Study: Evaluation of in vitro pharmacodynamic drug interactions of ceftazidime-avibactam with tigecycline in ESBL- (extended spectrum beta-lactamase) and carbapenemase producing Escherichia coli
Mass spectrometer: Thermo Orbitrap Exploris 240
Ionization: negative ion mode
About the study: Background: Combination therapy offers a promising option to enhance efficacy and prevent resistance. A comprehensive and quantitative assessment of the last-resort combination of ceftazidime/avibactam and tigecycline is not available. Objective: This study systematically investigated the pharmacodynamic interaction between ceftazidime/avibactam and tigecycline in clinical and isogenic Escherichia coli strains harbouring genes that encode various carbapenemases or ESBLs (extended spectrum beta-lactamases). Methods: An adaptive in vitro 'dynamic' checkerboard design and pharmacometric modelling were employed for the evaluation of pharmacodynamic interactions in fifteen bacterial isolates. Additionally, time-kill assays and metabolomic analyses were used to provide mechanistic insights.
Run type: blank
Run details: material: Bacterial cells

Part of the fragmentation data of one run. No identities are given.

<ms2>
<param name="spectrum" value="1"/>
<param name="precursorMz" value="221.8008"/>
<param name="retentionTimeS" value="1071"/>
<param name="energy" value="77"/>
<mz>49.4590 55.5969 94.8509 123.9023 143.4117 159.9081 221.8003</mz>
<intensity>2 1 2 100 2 2 15</intensity>
</ms2>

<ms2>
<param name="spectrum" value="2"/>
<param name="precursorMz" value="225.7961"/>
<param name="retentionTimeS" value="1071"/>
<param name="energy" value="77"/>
<mz>123.9022 125.9002 127.8973 225.7964</mz>
<intensity>24 100 24 17</intensity>
</ms2>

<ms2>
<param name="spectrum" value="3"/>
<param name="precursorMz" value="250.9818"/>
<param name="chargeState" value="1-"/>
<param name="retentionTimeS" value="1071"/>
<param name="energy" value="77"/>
<mz>58.3129 63.3671 86.0244 111.8827 114.6945 130.0687</mz>
<intensity>100 90 96 92 96 91</intensity>
</ms2>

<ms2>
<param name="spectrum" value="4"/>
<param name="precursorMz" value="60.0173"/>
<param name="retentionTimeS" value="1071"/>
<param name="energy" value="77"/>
<mz>60.0173</mz>
<intensity>100</intensity>
</ms2>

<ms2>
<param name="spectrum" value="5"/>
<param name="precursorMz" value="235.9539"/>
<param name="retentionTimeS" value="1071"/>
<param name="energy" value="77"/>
<mz>54.9609 78.5152 83.5426 90.6626 151.0873 177.0914</mz>
<intensity>86 89 84 100 79 97</intensity>
</ms2>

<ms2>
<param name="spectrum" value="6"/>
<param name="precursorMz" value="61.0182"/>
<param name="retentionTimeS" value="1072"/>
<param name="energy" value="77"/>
<mz>44.9084 61.0182</mz>
<intensity>1 100</intensity>
</ms2>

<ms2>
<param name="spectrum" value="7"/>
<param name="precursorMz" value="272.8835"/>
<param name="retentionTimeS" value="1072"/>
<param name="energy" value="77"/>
<mz>99.9259 116.9287 236.8630 254.8731 260.9913 272.8842</mz>
<intensity>43 100 3 5 3 8</intensity>
</ms2>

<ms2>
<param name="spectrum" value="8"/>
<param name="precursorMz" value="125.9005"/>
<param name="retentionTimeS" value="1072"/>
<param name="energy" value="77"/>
<mz>48.5214 48.8113 96.1751 125.9001</mz>
<intensity>2 2 1 100</intensity>
</ms2>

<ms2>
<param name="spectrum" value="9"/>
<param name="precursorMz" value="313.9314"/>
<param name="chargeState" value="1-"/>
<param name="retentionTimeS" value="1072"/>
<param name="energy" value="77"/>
<mz>61.9884 63.0876 128.1059 153.0768 195.8551</mz>
<intensity>100 9 7 8 8</intensity>
</ms2>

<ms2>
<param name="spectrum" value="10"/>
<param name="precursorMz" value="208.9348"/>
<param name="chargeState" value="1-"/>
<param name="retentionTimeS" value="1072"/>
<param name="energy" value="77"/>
<mz>48.7630 67.2826 151.9812 166.4828 188.6270</mz>
<intensity>99 98 100 100 99</intensity>
</ms2>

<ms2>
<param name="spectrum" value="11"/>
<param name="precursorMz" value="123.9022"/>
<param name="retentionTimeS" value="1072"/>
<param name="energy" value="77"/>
<mz>41.0145 82.0295 82.0407 123.9023</mz>
<intensity>3 1 1 100</intensity>
</ms2>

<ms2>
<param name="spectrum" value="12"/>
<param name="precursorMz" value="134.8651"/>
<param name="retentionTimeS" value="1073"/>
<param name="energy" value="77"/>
<mz>85.1107 99.9260 134.8656</mz>
<intensity>1 3 100</intensity>
</ms2>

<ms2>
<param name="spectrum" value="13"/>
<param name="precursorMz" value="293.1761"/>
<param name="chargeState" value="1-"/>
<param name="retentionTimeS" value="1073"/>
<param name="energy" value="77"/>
<mz>75.8776 116.1304 144.1882 214.9116 220.1474 221.0298 221.1547 236.1052 274.8823</mz>
<intensity>9 10 9 9 46 11 100 65 51</intensity>
</ms2>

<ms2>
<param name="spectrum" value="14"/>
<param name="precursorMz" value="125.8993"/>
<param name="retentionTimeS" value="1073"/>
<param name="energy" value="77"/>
<mz>79.7441 89.7364 125.9001</mz>
<intensity>1 1 100</intensity>
</ms2>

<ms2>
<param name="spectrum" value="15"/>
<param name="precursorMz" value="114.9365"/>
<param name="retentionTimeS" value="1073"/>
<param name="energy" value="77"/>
<mz>43.0143 59.0140 71.0505 97.9320 114.9362</mz>
<intensity>4 6 9 11 100</intensity>
</ms2>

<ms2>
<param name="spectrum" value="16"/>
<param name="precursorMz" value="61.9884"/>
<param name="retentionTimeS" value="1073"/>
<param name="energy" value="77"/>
<mz>45.9935 61.9885</mz>
<intensity>7 100</intensity>
</ms2>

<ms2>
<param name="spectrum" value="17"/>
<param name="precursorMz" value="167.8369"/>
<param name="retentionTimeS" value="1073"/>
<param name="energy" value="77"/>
<mz>42.5276 54.2861 59.7533 74.3248 132.8681 167.8371</mz>
<intensity>1 1 1 1 100 15</intensity>
</ms2>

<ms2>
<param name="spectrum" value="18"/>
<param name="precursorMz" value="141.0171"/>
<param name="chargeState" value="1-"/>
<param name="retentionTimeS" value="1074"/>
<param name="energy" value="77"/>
<mz>58.7756 59.0139 67.1387 85.5449 108.9528</mz>
<intensity>2 100 2 2 2</intensity>
</ms2>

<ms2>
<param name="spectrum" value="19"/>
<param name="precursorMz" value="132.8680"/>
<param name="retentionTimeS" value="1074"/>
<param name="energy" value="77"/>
<mz>71.0139 115.0040 132.8681</mz>
<intensity>4 8 100</intensity>
</ms2>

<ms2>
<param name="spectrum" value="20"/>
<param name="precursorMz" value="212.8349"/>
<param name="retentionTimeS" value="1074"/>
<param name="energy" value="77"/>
<mz>114.9364 123.9023 128.9135 212.8349</mz>
<intensity>100 28 3 8</intensity>
</ms2>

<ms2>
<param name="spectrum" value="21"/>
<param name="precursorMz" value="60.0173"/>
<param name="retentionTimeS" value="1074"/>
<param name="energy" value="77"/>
<mz>59.9855 60.0173</mz>
<intensity>1 100</intensity>
</ms2>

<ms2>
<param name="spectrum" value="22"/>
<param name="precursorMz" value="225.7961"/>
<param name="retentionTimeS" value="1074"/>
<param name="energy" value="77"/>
<mz>123.9021 125.9001 127.8974 153.8395 225.7964</mz>
<intensity>30 100 27 2 24</intensity>
</ms2>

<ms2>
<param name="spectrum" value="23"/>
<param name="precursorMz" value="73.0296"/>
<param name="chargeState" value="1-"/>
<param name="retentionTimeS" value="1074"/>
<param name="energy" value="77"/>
<mz>52.9875 73.0296</mz>
<intensity>5 100</intensity>
</ms2>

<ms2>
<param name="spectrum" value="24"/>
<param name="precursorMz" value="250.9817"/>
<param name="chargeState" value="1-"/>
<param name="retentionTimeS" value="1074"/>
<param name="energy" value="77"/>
<mz>62.4375 95.1644 123.5985 201.1595</mz>
<intensity>100 99 94 86</intensity>
</ms2>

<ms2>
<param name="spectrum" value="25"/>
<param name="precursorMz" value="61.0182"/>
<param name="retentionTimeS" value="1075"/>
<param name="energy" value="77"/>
<mz>60.9932 61.0182</mz>
<intensity>1 100</intensity>
</ms2>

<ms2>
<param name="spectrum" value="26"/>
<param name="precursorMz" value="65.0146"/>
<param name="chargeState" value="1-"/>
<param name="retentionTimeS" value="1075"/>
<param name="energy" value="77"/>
<mz>48.3633 65.0147</mz>
<intensity>1 100</intensity>
</ms2>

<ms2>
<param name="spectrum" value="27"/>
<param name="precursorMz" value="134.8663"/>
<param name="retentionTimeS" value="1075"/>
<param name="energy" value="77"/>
<mz>70.0143 99.9258 134.8657</mz>
<intensity>1 5 100</intensity>
</ms2>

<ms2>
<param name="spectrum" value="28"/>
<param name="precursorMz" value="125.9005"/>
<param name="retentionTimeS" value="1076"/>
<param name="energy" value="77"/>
<mz>54.2673 56.8626 59.6701 82.0292 86.7236 102.3112 125.9000</mz>
<intensity>1 1 1 1 1 1 100</intensity>
</ms2>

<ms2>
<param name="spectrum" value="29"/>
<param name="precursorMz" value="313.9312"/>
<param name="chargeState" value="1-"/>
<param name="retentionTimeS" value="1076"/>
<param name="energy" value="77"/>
<mz>61.9884 62.8065 72.7788 90.0098 100.1896 130.8933</mz>
<intensity>100 8 8 9 8 9</intensity>
</ms2>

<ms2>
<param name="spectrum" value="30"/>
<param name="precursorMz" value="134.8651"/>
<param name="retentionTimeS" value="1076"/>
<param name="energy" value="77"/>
<mz>73.0579 78.9358 99.9258 134.8656</mz>
<intensity>1 1 4 100</intensity>
</ms2>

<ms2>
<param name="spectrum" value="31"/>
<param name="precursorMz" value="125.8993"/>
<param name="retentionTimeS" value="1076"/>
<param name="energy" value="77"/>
<mz>42.2582 48.5880 49.0733 74.6739 82.3394 95.2592 107.4202 125.9000</mz>
<intensity>1 1 1 1 1 1 1 100</intensity>
</ms2>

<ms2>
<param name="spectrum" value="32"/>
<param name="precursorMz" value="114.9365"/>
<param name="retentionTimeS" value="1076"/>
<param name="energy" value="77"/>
<mz>59.0140 71.0504 97.9317 107.9543 114.9364</mz>
<intensity>10 6 7 4 100</intensity>
</ms2>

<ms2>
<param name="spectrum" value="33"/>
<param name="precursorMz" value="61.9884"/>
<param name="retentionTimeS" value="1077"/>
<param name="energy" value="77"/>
<mz>45.9935 61.9885</mz>
<intensity>7 100</intensity>
</ms2>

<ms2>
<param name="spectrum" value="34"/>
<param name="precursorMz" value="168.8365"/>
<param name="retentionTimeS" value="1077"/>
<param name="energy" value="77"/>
<mz>63.6517 76.5672 86.8023 168.8373</mz>
<intensity>39 45 42 100</intensity>
</ms2>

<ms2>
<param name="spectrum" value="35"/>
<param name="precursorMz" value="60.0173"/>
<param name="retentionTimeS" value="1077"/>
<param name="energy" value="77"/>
<mz>59.9855 60.0173</mz>
<intensity>1 100</intensity>
</ms2>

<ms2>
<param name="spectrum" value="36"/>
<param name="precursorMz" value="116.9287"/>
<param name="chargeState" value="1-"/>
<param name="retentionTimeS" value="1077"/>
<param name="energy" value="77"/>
<mz>50.9294 59.0138 73.0294 90.0094 99.9259 116.9284</mz>
<intensity>1 1 2 1 30 100</intensity>
</ms2>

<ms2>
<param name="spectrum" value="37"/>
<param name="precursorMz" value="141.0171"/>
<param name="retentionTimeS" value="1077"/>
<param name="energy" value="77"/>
<mz>44.2648 49.2106 59.0139</mz>
<intensity>2 2 100</intensity>
</ms2>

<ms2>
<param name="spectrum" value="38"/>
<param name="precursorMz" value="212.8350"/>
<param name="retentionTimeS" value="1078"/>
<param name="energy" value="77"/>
<mz>110.0545 114.9365 123.9023 212.8350</mz>
<intensity>5 100 39 10</intensity>
</ms2>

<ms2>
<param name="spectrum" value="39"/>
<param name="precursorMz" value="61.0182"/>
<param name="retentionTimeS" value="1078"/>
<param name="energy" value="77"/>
<mz>61.0182</mz>
<intensity>100</intensity>
</ms2>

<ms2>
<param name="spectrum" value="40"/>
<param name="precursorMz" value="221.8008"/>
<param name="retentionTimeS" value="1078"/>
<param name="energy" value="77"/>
<mz>61.9884 123.9023 132.8676 221.8010</mz>
<intensity>2 100 2 12</intensity>
</ms2>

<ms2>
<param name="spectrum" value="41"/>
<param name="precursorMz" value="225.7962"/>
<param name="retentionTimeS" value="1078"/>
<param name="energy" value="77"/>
<mz>105.0068 112.9721 123.9023 125.8999 127.8975 225.7959</mz>
<intensity>3 3 24 100 26 12</intensity>
</ms2>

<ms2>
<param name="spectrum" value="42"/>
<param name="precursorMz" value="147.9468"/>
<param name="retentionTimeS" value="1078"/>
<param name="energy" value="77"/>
<mz>40.6814 70.2081 73.4847 75.7857 94.2341 103.9568</mz>
<intensity>10 9 9 10 10 100</intensity>
</ms2>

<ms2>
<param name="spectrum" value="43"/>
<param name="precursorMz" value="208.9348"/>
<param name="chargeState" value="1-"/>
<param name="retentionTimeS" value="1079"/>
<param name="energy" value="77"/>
<mz>54.4323 78.6941 122.6837 125.4534 173.7760 195.8203</mz>
<intensity>78 78 83 100 73 66</intensity>
</ms2>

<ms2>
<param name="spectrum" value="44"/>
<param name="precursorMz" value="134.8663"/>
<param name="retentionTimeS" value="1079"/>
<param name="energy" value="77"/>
<mz>56.0592 92.9731 99.9260 134.8657</mz>
<intensity>1 1 3 100</intensity>
</ms2>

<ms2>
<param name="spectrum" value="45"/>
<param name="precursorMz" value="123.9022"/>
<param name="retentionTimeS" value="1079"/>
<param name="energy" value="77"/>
<mz>41.0146 82.0299 82.0411 94.0297 123.9023</mz>
<intensity>4 2 3 1 100</intensity>
</ms2>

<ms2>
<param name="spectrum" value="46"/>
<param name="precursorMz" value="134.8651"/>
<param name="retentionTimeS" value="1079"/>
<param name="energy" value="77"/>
<mz>99.9258 134.8656</mz>
<intensity>3 100</intensity>
</ms2>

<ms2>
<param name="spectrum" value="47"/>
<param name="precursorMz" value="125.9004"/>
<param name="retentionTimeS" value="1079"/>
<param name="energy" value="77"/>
<mz>67.8579 83.6211 97.5602 125.9000</mz>
<intensity>1 1 1 100</intensity>
</ms2>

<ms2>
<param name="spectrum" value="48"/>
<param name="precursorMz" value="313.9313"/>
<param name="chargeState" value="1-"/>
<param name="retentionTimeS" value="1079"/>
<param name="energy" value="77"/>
<mz>61.9885 265.7254 265.7614 288.3611</mz>
<intensity>100 14 15 15</intensity>
</ms2>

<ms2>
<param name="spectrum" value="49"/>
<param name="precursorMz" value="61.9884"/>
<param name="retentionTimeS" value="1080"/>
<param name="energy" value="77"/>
<mz>45.9935 61.9885</mz>
<intensity>7 100</intensity>
</ms2>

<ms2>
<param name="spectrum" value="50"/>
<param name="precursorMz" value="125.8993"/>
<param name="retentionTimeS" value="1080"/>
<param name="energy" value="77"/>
<mz>41.3103 48.0616 54.6879 69.6550 74.4148 125.9000</mz>
<intensity>1 1 1 1 1 100</intensity>
</ms2>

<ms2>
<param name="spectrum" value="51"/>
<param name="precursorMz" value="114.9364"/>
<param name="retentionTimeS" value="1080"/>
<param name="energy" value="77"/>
<mz>59.0141 71.0504 73.0409 76.0684 96.0508 97.9316 114.9362</mz>
<intensity>8 6 4 4 4 6 100</intensity>
</ms2>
